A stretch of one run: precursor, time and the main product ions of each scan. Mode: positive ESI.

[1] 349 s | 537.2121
++++ over 60%: 98.983, 108.131, 133.016, 288.204, 289.164, 339.048, 367.960, 393.179, 401.231. +++ 25 to 60%: 140.956, 201.079, 238.959, 250.178, 269.224, 332.193, 357.152, 375.832, 402.256.

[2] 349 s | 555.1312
++++ over 60%: 289.152. +++ 25 to 60%: 177.028, 205.988, 214.909, 217.050, 233.036, 255.231, 260.055, 262.916, 289.807, 290.156, 296.836, 343.117, 357.145, 386.827. ++ 5 to 25%: 213.808, 233.094, 305.192.

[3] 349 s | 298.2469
++++ over 60%: 135.164, 145.832, 185.029, 186.217, 191.138, 240.237, 260.893. +++ 25 to 60%: 140.888, 158.190, 158.932. ++ 5 to 25%: 147.974, 220.801, 244.018.

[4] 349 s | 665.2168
++++ over 60%: 124.079, 268.943, 403.334, 531.344, 581.115, 618.760. +++ 25 to 60%: 227.089, 279.030, 308.973, 328.114, 367.876, 386.788, 443.151, 538.090, 538.889, 557.472, 623.298, 659.209.

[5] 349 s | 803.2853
++++ over 60%: 538.401. +++ 25 to 60%: 222.236, 226.945, 272.868, 289.147, 366.096, 377.671, 411.102, 418.267, 497.737, 532.721, 537.385, 539.421, 540.397, 564.695, 665.725, 691.026, 691.136.

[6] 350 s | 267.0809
++++ over 60%: 98.984. ++ 5 to 25%: 98.927, 99.115, 167.116, 180.068, 184.861, 207.103, 208.107, 215.020, 254.062.

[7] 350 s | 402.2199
++++ over 60%: 283.258. +++ 25 to 60%: 284.263. ++ 5 to 25%: 135.004, 146.990, 173.836, 215.049, 240.107, 248.186, 260.893, 282.977, 284.038, 285.046, 285.268, 323.203, 326.331, 399.303, 399.335, 400.314.

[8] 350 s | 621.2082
++++ over 60%: 135.002, 255.097, 322.885, 345.139, 380.818, 391.282, 403.226, 417.892, 459.100, 486.811, 522.848, 533.179, 542.786, 556.199. +++ 25 to 60%: 104.957, 179.945, 317.000, 343.135.

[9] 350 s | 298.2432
++++ over 60%: 158.190. +++ 25 to 60%: 156.089, 235.085, 251.139, 293.083. ++ 5 to 25%: 123.044, 170.990, 246.118.

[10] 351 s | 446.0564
++++ over 60%: 259.084, 287.084, 319.109, 337.112, 346.114. +++ 25 to 60%: 135.081, 155.987, 200.937, 233.100, 260.087, 288.083, 291.120, 303.078, 320.116, 338.119, 347.087, 365.108, 429.106.

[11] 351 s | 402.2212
++++ over 60%: 283.261. +++ 25 to 60%: 105.938, 220.090, 284.265. ++ 5 to 25%: 102.091, 136.819, 151.094, 171.120, 181.049, 201.121, 253.849, 261.739, 283.139, 291.320, 380.177. + up to 5%: 283.328.

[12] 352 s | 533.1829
++++ over 60%: 135.000, 173.083, 233.094, 289.147, 356.306, 390.322. +++ 25 to 60%: 178.084, 180.913, 204.941, 257.931, 265.248, 277.920, 288.913, 296.294, 310.868, 369.148, 375.801, 525.906.

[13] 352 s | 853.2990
++++ over 60%: 132.908, 133.982, 158.959, 189.049, 240.919, 333.176, 367.185, 371.166, 371.818, 407.835, 542.739, 591.161, 666.083, 762.795, 765.794, 839.765, 845.224, 850.034.

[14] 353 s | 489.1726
++++ over 60%: 134.854, 172.979, 174.816, 189.036, 196.909, 198.990, 203.226, 235.143, 291.021, 299.020, 305.070, 338.263, 355.101, 369.902, 425.884, 435.168, 437.190. +++ 25 to 60%: 125.092.

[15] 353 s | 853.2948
++++ over 60%: 127.072, 203.990, 258.897, 305.133, 322.849, 349.166, 366.015, 610.444, 620.715, 711.044, 748.624, 798.690. +++ 25 to 60%: 219.054, 354.891, 357.155, 579.077, 641.444, 850.654.

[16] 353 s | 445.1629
++++ over 60%: 149.024, 181.106, 236.981, 288.092, 298.872, 319.091, 338.124, 357.167, 409.098. +++ 25 to 60%: 176.052, 262.138, 327.803, 338.289, 367.147, 381.132, 405.166, 420.137, 437.188.

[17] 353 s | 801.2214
++++ over 60%: 127.034, 215.087, 283.335, 311.121, 317.167, 365.007, 371.166, 374.182, 378.882, 386.811, 434.134, 513.957, 620.735, 658.615, 779.264. +++ 25 to 60%: 329.221, 336.848, 394.062.

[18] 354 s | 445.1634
++++ over 60%: 100.049, 119.043, 149.073, 210.959, 243.080, 248.242, 251.114, 260.093, 267.167, 270.109, 271.170, 324.321, 378.220, 383.101, 405.162. +++ 25 to 60%: 263.998, 381.078, 387.167.

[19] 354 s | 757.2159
++++ over 60%: 156.079, 199.096, 228.141, 278.216, 308.955, 371.918, 400.142, 422.224, 429.003, 434.823, 436.805, 455.758, 479.222, 480.237, 492.152, 524.096, 655.416, 736.508.

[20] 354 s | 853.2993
++++ over 60%: 324.862, 404.029, 515.113, 538.380, 546.776, 659.933, 680.014. +++ 25 to 60%: 251.130, 301.065, 317.209, 338.102, 343.142, 457.863, 508.139, 524.291, 682.965, 735.666, 809.010.

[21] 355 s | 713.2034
++++ over 60%: 127.043, 141.081, 157.113, 186.088, 189.077, 220.935, 241.918, 273.913, 289.831, 303.137, 308.930, 331.170, 361.218, 372.159, 387.147, 574.722, 588.758, 685.902.

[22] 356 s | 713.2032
++++ over 60%: 237.005, 243.111, 243.931, 262.100, 301.155, 303.144, 329.253, 374.813, 381.299, 391.183, 392.783, 467.156, 607.100, 619.342, 709.733. +++ 25 to 60%: 347.165, 406.108, 604.088.

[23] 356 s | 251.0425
++++ over 60%: 105.071, 133.064. +++ 25 to 60%: 103.053, 120.088, 179.054, 208.121. ++ 5 to 25%: 222.102, 234.046.

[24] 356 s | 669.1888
++++ over 60%: 155.064, 156.054, 186.831, 188.038, 215.091, 246.104, 283.184, 303.879, 306.128, 390.303, 392.200, 407.178, 414.174, 426.155, 495.155, 558.294, 563.455. +++ 25 to 60%: 331.174.

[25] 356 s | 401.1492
++++ over 60%: 283.262. +++ 25 to 60%: 133.063, 161.969, 259.003, 289.143, 399.303. ++ 5 to 25%: 269.145.

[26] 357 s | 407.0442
++++ over 60%: 116.970, 119.087, 133.059, 156.086, 273.005, 274.128, 292.898, 386.134, 400.102. +++ 25 to 60%: 143.088, 171.107, 369.167. ++ 5 to 25%: 350.227.

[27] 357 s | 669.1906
++++ over 60%: 112.046, 215.087, 303.133, 371.150, 377.264, 396.179, 417.717, 484.946, 511.271, 518.466, 536.765, 545.162, 558.289, 570.407, 639.233, 642.891, 665.878, 666.818.

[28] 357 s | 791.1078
++++ over 60%: 407.180. +++ 25 to 60%: 131.857, 135.006, 162.994, 236.923, 265.134, 279.995, 299.020, 323.042, 332.951, 368.353, 371.212, 372.167, 397.987, 407.080, 408.184, 600.937, 643.103.

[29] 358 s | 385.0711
++++ over 60%: 133.067. +++ 25 to 60%: 134.065. ++ 5 to 25%: 103.059, 105.071, 106.895, 133.098, 143.088, 147.087, 151.077, 156.091, 172.123, 214.856, 225.135, 267.053, 279.169, 299.151, 303.068, 383.299.

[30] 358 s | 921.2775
++++ over 60%: 407.181, 789.990. +++ 25 to 60%: 523.941, 527.770, 537.395, 565.957, 674.937, 677.979. ++ 5 to 25%: 228.949, 248.920, 254.941, 294.894, 408.189, 469.904, 532.426, 543.941, 668.762, 772.246.

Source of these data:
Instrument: maXis
This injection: run type: standard; method: Bruker maXis qTOF, positive ESI, C18 reversed phase LC-MS/MS; material: natural product library compound MLS001140583
Dataset: NIH Natural Products Library
Accession: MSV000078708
